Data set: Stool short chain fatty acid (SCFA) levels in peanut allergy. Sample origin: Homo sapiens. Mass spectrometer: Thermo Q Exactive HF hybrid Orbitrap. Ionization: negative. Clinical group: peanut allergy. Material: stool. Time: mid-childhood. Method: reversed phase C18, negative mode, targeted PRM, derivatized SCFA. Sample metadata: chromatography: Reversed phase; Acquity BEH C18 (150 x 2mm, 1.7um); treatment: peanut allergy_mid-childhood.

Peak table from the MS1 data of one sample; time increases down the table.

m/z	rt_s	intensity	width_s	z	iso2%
265.030	492	1.5e4	3	-	-
283.913	492	1.4e4	62	-	-
190.993	492	1.9e4	6	-	-
434.998	492	1.9e4	2	-	-
197.963	492	1.9e4	63	-	-
336.081	492	1.9e4	3	-	-
199.899	492	1.7e4	61	-	-
219.005	492	8.2e3	3	-	-
367.011	492	2.8e4	3	-	-
329.839	492	1.8e4	61	-	-
289.166	492	1.7e4	3	-	-
327.974	492	1.6e4	61	-	-
403.878	492	1.3e4	3	-	-
433.872	492	1.1e4	8	-	-
171.065	492	1.0e4	14	-	-
228.908	492	1.0e4	8	-	-
154.927	492	8.0e3	4	-	-
240.990	493	1.6e4	2	-	-
196.984	493	1.6e4	15	-	-
319.987	493	1.5e4	2	-	-
189.920	493	1.2e4	7	-	-
339.908	493	1.2e4	59	-	-
174.926	493	1.1e4	60	-	-
346.953	493	1.1e4	2	-	-
180.923	493	2.5e4	35	-	-
420.841	493	2.0e4	22	-	-
182.921	493	1.9e4	14	-	-
173.022	493	1.6e4	36	-	-
181.976	493	1.5e4	22	-	-
287.906	493	1.2e4	60	-	-
231.008	493	1.0e4	4	-	-
272.999	493	7.9e3	2	-	-
190.888	493	1.4e4	56	-	-
232.944	493	1.2e4	37	-	-
188.887	493	1.1e4	9	-	-
180.899	493	1.0e4	46	-	-
343.022	493	9.3e3	8	-	-
324.859	493	8.5e3	16	-	-
235.990	494	2.3e4	9	-	-
171.830	494	1.8e4	2	-	-
329.955	494	9.7e3	12	-	-
311.016	494	9.1e3	7	-	-
191.018	494	7.9e3	3	-	-
331.952	494	7.3e3	2	-	-
325.901	494	6.7e3	1	-	-
168.029	494	6.6e3	5	-	-
236.759	494	9.2e3	6	-	-
302.899	494	9.0e3	14	-	-
264.987	494	7.9e3	13	-	-
229.937	494	7.5e3	2	-	-
317.830	494	7.2e3	2	-	-
295.041	494	7.1e3	7	-	-
188.932	494	6.7e3	13	-	-
301.918	494	1.5e4	60	-	-
209.921	494	1.2e4	2	-	-
227.011	494	1.0e4	24	-	-
271.041	494	7.6e3	7	-	-
164.896	494	6.9e3	2	-	-
488.829	494	6.8e3	2	-	-
259.856	494	7.8e3	11	-	-
181.009	494	6.6e3	11	-	-
222.983	494	6.1e3	4	-	-
168.835	495	1.6e4	60	-	-
170.987	495	1.2e4	4	-	-
219.862	495	1.2e4	57	-	-
226.918	495	9.7e3	59	-	-
267.026	495	6.8e3	5	-	-
189.870	495	6.8e3	3	-	-
322.160	495	2.2e4	4	-	-
445.112	495	1.7e4	2	-	-
202.997	495	6.1e3	2	-	-
184.889	495	9.8e3	23	-	-
195.003	495	6.5e3	3	-	-
291.865	495	6.4e3	3	-	-
159.938	496	7.9e3	7	-	-
224.921	496	7.7e3	22	-	-
184.895	496	6.7e3	10	-	-
180.813	496	6.6e3	2	-	-
291.884	496	6.0e3	4	-	-
361.872	496	1.3e4	61	-	-
209.921	496	1.0e4	4	-	-
200.919	496	6.9e3	3	-	-
186.982	496	7.7e3	5	-	-
191.019	496	6.5e3	3	-	-
203.844	497	1.2e4	59	-	-
170.986	497	1.2e4	3	-	-
174.997	497	9.9e3	7	-	-
235.861	497	2.1e4	3	-	-
265.911	497	2.0e4	60	-	-
172.829	497	1.2e4	60	-	-
261.016	497	7.6e3	5	-	-
164.897	497	6.9e3	3	-	-
269.025	497	6.0e3	2	-	-
393.020	497	7.6e3	9	-	-
201.054	497	7.3e3	13	-	-
231.008	497	6.9e3	2	-	-
273.000	497	6.1e3	3	-	-
218.988	497	1.8e4	2	-	-
282.950	498	1.4e4	58	-	-
260.004	498	7.4e3	6	-	-
327.047	498	6.8e3	3	-	-
365.008	498	6.2e3	3	-	-
318.875	498	6.0e3	2	-	-
299.026	498	2.1e4	3	-	-
280.094	498	2.0e4	4	-	-
182.899	498	2.0e4	63	-	-
251.863	498	1.6e4	56	-	-
350.858	498	1.0e4	60	-	-
363.043	498	7.5e3	2	-	-
195.004	498	5.9e3	2	-	-
193.926	498	9.4e3	26	-	-
262.993	498	7.6e3	2	-	-
155.012	498	6.6e3	3	-	-
248.068	499	7.8e3	3	-	-
229.901	499	6.2e3	3	-	-
217.013	499	6.0e3	3	-	-
307.141	499	8.7e3	2	-	-
170.987	499	1.2e4	3	-	-
207.877	499	7.5e3	11	-	-
213.873	499	6.8e3	19	-	-
164.896	500	7.5e3	3	-	-
191.019	500	6.4e3	4	-	-
252.994	500	6.2e3	3	-	-
160.892	500	9.4e3	57	-	-
297.001	500	6.9e3	2	-	-
377.044	500	6.8e3	4	-	-
227.966	500	6.7e3	5	-	-
213.113	501	8.4e3	7	-	-
269.845	501	7.0e3	3	-	-
355.004	501	6.9e3	4	-	-
155.931	501	6.4e3	3	-	-
304.917	501	8.9e3	25	-	-
305.918	501	8.7e3	3	-	-
166.926	501	8.7e3	7	-	-
254.917	501	6.5e3	3	-	-
233.946	501	1.1e4	45	-	-
343.906	501	7.7e3	14	-	-
314.851	501	6.6e3	3	-	-
209.921	502	1.1e4	4	-	-
272.899	502	9.3e3	17	-	-
191.019	502	6.9e3	3	-	-
333.038	502	6.7e3	6	-	-
352.175	502	1.5e4	3	-	-
219.845	502	1.2e4	59	-	-
379.194	502	9.4e3	3	-	-
220.984	502	9.2e3	13	-	-
228.908	503	7.5e3	10	-	-
249.964	503	6.8e3	7	-	-
181.009	503	6.2e3	9	-	-
173.828	503	2.6e4	58	-	-
224.995	503	2.1e4	36	-	-
235.992	503	1.7e4	2	-	-
168.029	503	6.6e3	7	-	-
372.902	503	6.0e3	3	-	-
154.992	503	6.3e3	2	-	-
173.081	503	6.0e3	3	-	-
235.861	503	2.1e4	4	-	-
315.191	503	1.5e4	3	-	-
235.003	503	9.0e3	44	-	-
226.900	503	7.3e3	19	-	-
151.039	503	7.3e3	13	-	-
168.991	503	6.1e3	3	-	-
322.160	504	1.9e4	4	-	-
201.113	504	1.4e4	13	-	-
338.100	504	8.6e3	2	-	-
215.886	504	7.5e3	31	-	-
332.998	504	6.9e3	8	-	-
189.870	504	6.7e3	8	-	-
310.996	504	6.1e3	6	-	-
351.029	504	6.0e3	2	-	-
301.032	505	7.4e3	11	-	-
409.014	505	7.2e3	5	-	-
164.897	505	6.8e3	3	-	-
352.872	505	6.3e3	3	-	-
239.092	505	2.4e4	12	-	-
265.890	505	1.1e4	59	-	-
238.047	505	9.1e3	6	-	-
321.904	505	8.8e3	8	-	-
207.025	505	8.5e3	17	-	-
325.901	505	6.8e3	9	-	-
185.027	505	6.7e3	5	-	-
242.874	505	6.1e3	2	-	-
235.990	505	2.1e4	3	-	-
185.006	505	7.2e3	11	-	-
260.004	505	6.2e3	5	-	-
297.017	506	8.0e3	14	-	-
287.044	506	6.6e3	2	-	-
170.987	506	1.2e4	5	-	-
329.955	506	7.4e3	4	-	-
481.013	506	6.4e3	10	-	-
227.031	506	6.0e3	4	-	-
253.861	506	1.7e4	58	-	-
166.926	506	8.0e3	4	-	-
389.006	506	6.6e3	3	-	-
388.171	506	1.4e4	4	-	-
208.072	506	1.2e4	7	-	-
257.025	506	1.0e4	60	-	-
375.029	506	6.0e3	2	-	-
356.831	507	1.2e4	59	-	-
266.990	507	1.0e4	59	-	-
382.998	507	7.4e3	6	-	-
165.894	507	2.1e4	61	-	-
218.988	507	1.8e4	12	-	-
450.167	507	1.1e4	2	-	-
414.092	507	2.3e4	3	-	-
162.838	507	1.1e4	54	-	-
433.974	507	1.1e4	3	-	-
250.145	507	9.1e3	47	-	-
164.896	507	8.1e3	3	-	-
214.048	507	6.7e3	4	-	-
164.996	507	6.7e3	4	-	-
418.035	508	2.7e4	3	-	-
209.921	508	1.2e4	5	-	-
396.989	508	1.1e4	3	-	-
286.912	508	8.0e3	21	-	-
322.977	508	6.8e3	13	-	-
259.816	508	2.0e4	59	-	-
225.915	508	1.1e4	58	-	-
446.030	508	1.1e4	3	-	-
398.988	508	1.0e4	3	-	-
435.972	508	1.0e4	3	-	-
156.894	508	8.2e3	39	-	-
223.201	508	7.9e3	2	-	-
201.054	508	7.4e3	9	-	-
352.872	508	6.3e3	3	-	-
273.918	508	2.1e4	61	-	-
235.992	508	2.0e4	3	-	-
170.986	508	7.8e3	1	-	-
320.982	508	6.5e3	9	-	-
151.039	508	6.4e3	5	-	-
235.861	509	2.1e4	2	-	-
265.108	509	7.6e3	9	-	-
310.160	509	1.3e4	3	-	-
235.000	509	1.3e4	45	-	-
307.875	509	7.7e3	16	-	-
399.920	509	7.3e3	25	-	-
351.045	509	7.1e3	2	-	-
297.000	509	6.2e3	3	-	-
307.141	509	1.7e4	3	-	-
170.986	509	9.5e3	2	-	-
302.899	509	8.6e3	28	-	-
154.918	509	8.3e3	14	-	-
419.017	510	7.4e3	2	-	-
209.921	510	1.0e4	1	-	-
292.006	510	6.8e3	7	-	-
377.044	510	6.5e3	6	-	-
294.110	510	1.1e4	3	-	-
188.932	510	7.5e3	3	-	-
229.901	510	6.2e3	3	-	-
259.856	511	8.1e3	31	-	-
159.938	511	6.6e3	2	-	-
314.874	511	7.6e3	8	-	-
191.019	511	6.1e3	8	-	-
174.997	511	9.9e3	24	-	-
155.865	511	7.4e3	14	-	-
164.896	511	7.1e3	2	-	-
184.895	511	6.4e3	7	-	-
153.868	511	1.2e4	45	-	-
170.987	511	1.0e4	5	-	-
351.028	511	5.9e3	2	-	-
187.873	512	1.0e4	53	-	-
209.921	512	1.0e4	7	-	-
259.934	512	7.9e3	17	-	-
252.115	512	6.1e3	2	-	-
221.842	512	8.8e3	29	-	-
333.038	512	6.4e3	5	-	-
365.007	512	6.4e3	4	-	-
235.992	512	1.8e4	3	-	-
445.112	512	8.1e3	2	-	-
429.860	512	6.8e3	3	-	-
352.872	512	6.6e3	2	-	-
343.003	512	6.5e3	5	-	-
170.832	513	2.1e4	60	-	-
295.021	513	9.3e3	27	-	-
310.996	513	9.2e3	8	-	-
311.016	513	8.1e3	13	-	-
321.904	513	7.1e3	10	-	-
219.005	513	6.1e3	3	-	-
174.998	513	9.8e3	2	-	-
255.006	513	8.3e3	24	-	-
470.143	513	7.6e3	3	-	-
436.877	513	7.4e3	5	-	-
235.861	513	2.2e4	3	-	-
164.896	513	6.9e3	2	-	-
199.921	513	2.2e4	61	-	-
176.960	513	1.4e4	60	-	-
242.874	514	7.3e3	6	-	-
159.938	514	6.4e3	5	-	-
267.848	514	2.6e4	60	-	-
278.990	514	7.7e3	4	-	-
202.997	515	6.0e3	3	-	-
164.896	515	6.0e3	2	-	-
229.901	515	7.4e3	1	-	-
171.065	515	8.0e3	15	-	-
329.043	515	7.6e3	41	-	-
237.015	515	7.3e3	30	-	-
362.941	515	7.1e3	17	-	-
230.909	515	8.8e3	41	-	-
184.895	515	6.6e3	4	-	-
222.911	515	6.1e3	11	-	-
190.993	516	1.3e4	12	-	-
222.983	516	6.2e3	2	-	-
267.026	516	7.2e3	20	-	-
264.987	516	6.9e3	5	-	-
386.990	516	6.2e3	6	-	-
382.999	516	5.9e3	3	-	-
235.861	516	2.1e4	3	-	-
251.051	516	7.6e3	23	-	-
207.877	516	7.6e3	11	-	-
325.901	516	6.0e3	5	-	-
445.112	517	1.8e4	7	-	-
221.903	517	8.8e3	43	-	-
213.873	517	7.2e3	4	-	-
411.010	517	6.9e3	12	-	-
249.964	517	7.4e3	8	-	-
333.938	517	6.8e3	10	-	-
223.201	518	1.2e4	3	-	-
425.080	518	1.2e4	3	-	-
207.984	518	7.2e3	9	-	-
207.025	518	7.7e3	17	-	-
271.041	518	6.4e3	7	-	-
333.054	518	5.9e3	2	-	-
455.094	518	1.2e4	3	-	-
219.923	518	1.1e4	2	-	-
388.103	518	8.1e3	2	-	-
164.897	518	7.1e3	4	-	-
256.890	518	6.8e3	3	-	-
373.156	518	9.4e3	3	-	-
254.892	518	7.4e3	3	-	-
226.899	518	6.2e3	2	-	-
450.102	519	1.7e4	3	-	-
346.137	519	1.1e4	3	-	-
170.987	519	9.6e3	2	-	-
209.921	519	8.9e3	3	-	-
333.038	519	8.4e3	10	-	-
377.044	519	6.7e3	14	-	-
181.009	519	6.3e3	3	-	-
184.895	519	5.9e3	5	-	-
262.851	519	9.8e3	59	-	-
343.022	519	8.0e3	24	-	-
217.029	519	6.4e3	1	-	-
269.026	519	6.2e3	3	-	-
314.874	520	6.1e3	3	-	-
235.990	520	2.1e4	5	-	-
209.921	520	9.9e3	4	-	-
292.006	520	6.6e3	2	-	-
252.994	520	6.2e3	3	-	-
443.016	520	6.0e3	3	-	-
227.966	520	6.0e3	8	-	-
219.005	520	6.0e3	5	-	-
170.987	520	9.5e3	2	-	-
325.097	520	7.4e3	4	-	-
191.019	520	6.1e3	1	-	-
183.007	521	7.6e3	5	-	-
226.900	521	6.2e3	7	-	-
207.877	521	7.4e3	10	-	-
275.906	521	6.4e3	2	-	-
235.861	521	2.1e4	5	-	-
184.889	521	6.5e3	5	-	-
317.830	521	7.9e3	41	-	-
164.896	521	7.7e3	2	-	-
154.927	521	7.5e3	19	-	-
242.875	521	7.0e3	3	-	-
170.986	522	9.3e3	3	-	-
297.017	522	7.8e3	16	-	-
187.888	522	7.8e3	43	-	-
162.998	522	7.3e3	3	-	-
299.032	522	5.9e3	6	-	-
403.878	522	8.1e3	5	-	-
229.901	522	6.3e3	4	-	-
436.877	522	6.0e3	10	-	-
235.992	522	1.8e4	3	-	-
333.898	522	7.7e3	16	-	-
325.901	523	7.8e3	7	-	-
409.051	523	6.6e3	2	-	-
198.093	523	1.7e4	3	-	-
183.007	523	1.0e4	3	-	-
301.032	523	7.4e3	10	-	-
382.999	523	6.4e3	4	-	-
160.841	523	1.3e4	58	-	-
174.997	523	9.3e3	4	-	-
265.886	524	5.9e3	2	-	-
209.921	524	8.5e3	2	-	-
278.990	524	7.3e3	19	-	-
222.911	524	6.4e3	3	-	-
451.023	524	6.2e3	3	-	-
375.029	524	6.2e3	12	-	-
385.031	524	5.9e3	5	-	-
215.013	524	6.9e3	2	-	-
413.201	524	6.2e3	1	-	-
304.917	524	9.8e3	11	-	-
324.859	524	7.8e3	7	-	-
343.906	524	7.5e3	6	-	-
268.986	525	2.9e4	20	-	-
347.014	525	6.9e3	2	-	-
201.113	525	6.3e3	3	-	-
181.009	525	7.8e3	10	-	-
321.904	525	7.3e3	8	-	-
150.946	526	7.2e3	10	-	-
350.992	526	7.1e3	3	-	-
